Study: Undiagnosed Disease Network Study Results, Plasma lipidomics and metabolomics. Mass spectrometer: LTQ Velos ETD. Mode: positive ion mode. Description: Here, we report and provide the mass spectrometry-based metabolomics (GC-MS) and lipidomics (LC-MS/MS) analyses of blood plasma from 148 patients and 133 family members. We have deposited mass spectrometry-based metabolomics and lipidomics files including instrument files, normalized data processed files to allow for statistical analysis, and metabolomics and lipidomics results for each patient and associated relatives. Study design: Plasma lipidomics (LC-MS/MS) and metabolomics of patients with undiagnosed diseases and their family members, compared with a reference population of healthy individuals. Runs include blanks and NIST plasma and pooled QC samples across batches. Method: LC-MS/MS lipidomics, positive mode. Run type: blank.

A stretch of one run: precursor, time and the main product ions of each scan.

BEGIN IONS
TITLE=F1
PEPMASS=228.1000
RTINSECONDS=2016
99.038 5
109.054 8
110.075 15
114.025 6
123.983 6
129.049 4
140.088 7
166.111 5
168.119 48
169.179 16
170.102 30
182.206 28
186.103 28
187.048 22
192.178 16
193.128 12
200.026 11
210.158 100
211.152 79
225.089 9
226.113 6
END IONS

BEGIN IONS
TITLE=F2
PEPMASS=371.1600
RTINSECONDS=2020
122.940 18
124.949 13
129.011 32
147.088 28
158.996 37
181.100 24
183.030 12
197.118 12
209.026 31
211.099 14
239.172 30
241.128 28
255.060 21
259.243 93
268.194 45
283.016 36
288.192 20
288.912 29
297.262 26
311.289 35
312.064 18
313.179 20
327.158 13
329.352 13
334.848 19
353.162 100
354.257 18
355.170 34
END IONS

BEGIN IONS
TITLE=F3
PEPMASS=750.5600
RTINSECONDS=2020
145.172 48
282.994 46
353.695 53
357.147 54
358.149 59
399.844 46
454.291 50
578.066 42
692.306 87
692.493 61
693.739 46
701.424 53
750.559 100
END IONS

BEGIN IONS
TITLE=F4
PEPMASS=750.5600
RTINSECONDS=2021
252.998 11
289.055 9
403.300 8
471.214 9
518.774 8
535.131 16
559.336 9
560.324 12
605.265 11
614.048 18
614.851 30
634.191 9
663.115 44
664.425 14
665.374 54
666.934 9
676.326 20
689.311 16
690.447 45
691.383 38
692.419 66
693.254 23
704.464 12
706.355 13
714.516 14
715.442 25
732.396 100
733.212 44
END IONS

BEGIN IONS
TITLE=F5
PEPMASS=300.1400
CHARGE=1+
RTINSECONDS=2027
98.067 6
100.922 17
114.070 25
114.958 26
121.149 11
125.087 28
137.042 44
138.035 7
139.161 19
144.901 34
152.044 12
156.013 23
158.964 21
164.161 17
167.984 17
169.171 36
171.106 7
172.126 51
177.059 14
186.117 12
212.084 38
215.012 12
236.230 6
237.194 8
240.042 23
272.168 19
282.163 78
283.264 100
END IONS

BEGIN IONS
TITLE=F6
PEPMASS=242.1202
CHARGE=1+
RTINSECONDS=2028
75.098 6
80.964 6
96.099 5
97.924 6
105.975 6
114.030 5
139.055 9
142.074 6
154.087 5
169.071 27
182.013 99
183.027 22
184.093 25
185.123 16
195.251 11
196.182 21
197.072 7
200.065 19
205.146 5
206.066 5
207.151 14
212.800 13
214.176 5
224.154 100
225.105 42
227.872 6
END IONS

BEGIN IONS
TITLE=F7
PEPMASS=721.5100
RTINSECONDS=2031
99.130 23
123.041 86
137.057 40
188.236 26
195.098 59
197.079 53
253.140 49
271.113 26
300.298 29
305.779 24
307.338 21
327.303 26
336.869 23
340.117 27
357.148 92
371.164 100
372.166 58
385.178 28
474.310 31
545.846 29
595.338 60
605.381 39
END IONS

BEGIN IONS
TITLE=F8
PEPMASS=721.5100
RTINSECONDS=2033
351.100 15
385.270 15
387.100 21
491.219 18
499.486 24
517.183 14
531.291 18
547.325 22
575.381 14
584.974 43
585.921 21
591.258 21
595.220 40
601.261 18
605.204 17
607.273 17
633.406 15
635.621 23
636.291 34
636.918 19
639.200 15
647.515 27
661.393 91
663.387 14
689.264 14
702.680 46
703.461 100
704.387 30
END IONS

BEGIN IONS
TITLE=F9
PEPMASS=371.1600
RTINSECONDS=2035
128.923 39
146.987 30
158.913 27
177.052 12
179.081 10
181.016 15
195.078 15
209.112 22
211.151 12
223.176 11
239.044 34
241.205 22
247.204 10
251.101 10
255.147 25
259.100 65
268.255 51
283.127 43
288.804 39
297.125 31
311.048 85
312.000 14
313.117 25
327.034 15
335.102 10
353.117 100
354.264 15
355.086 38
END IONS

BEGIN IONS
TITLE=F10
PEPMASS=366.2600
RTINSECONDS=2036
109.100 75
140.094 47
193.087 49
306.139 67
306.163 62
348.176 80
348.214 100
348.264 75
349.345 65
351.730 50
END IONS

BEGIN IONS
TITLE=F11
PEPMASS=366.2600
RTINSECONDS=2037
155.077 7
169.120 8
193.073 8
209.151 7
253.203 12
265.143 8
267.273 9
278.303 9
279.186 12
280.813 17
281.825 7
284.219 8
292.180 13
293.275 8
303.168 9
305.232 8
306.089 27
307.123 19
308.213 26
309.095 7
319.146 7
320.294 7
321.287 11
324.096 7
330.218 10
331.276 23
348.204 100
349.263 77
END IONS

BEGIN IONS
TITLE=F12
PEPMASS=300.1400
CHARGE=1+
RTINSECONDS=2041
101.022 9
112.101 7
114.094 18
129.941 5
168.025 5
171.023 8
195.198 12
215.058 9
217.878 11
223.187 6
239.090 30
239.955 54
241.261 16
242.059 17
244.043 9
245.229 26
254.029 22
255.232 25
282.121 56
283.152 100
END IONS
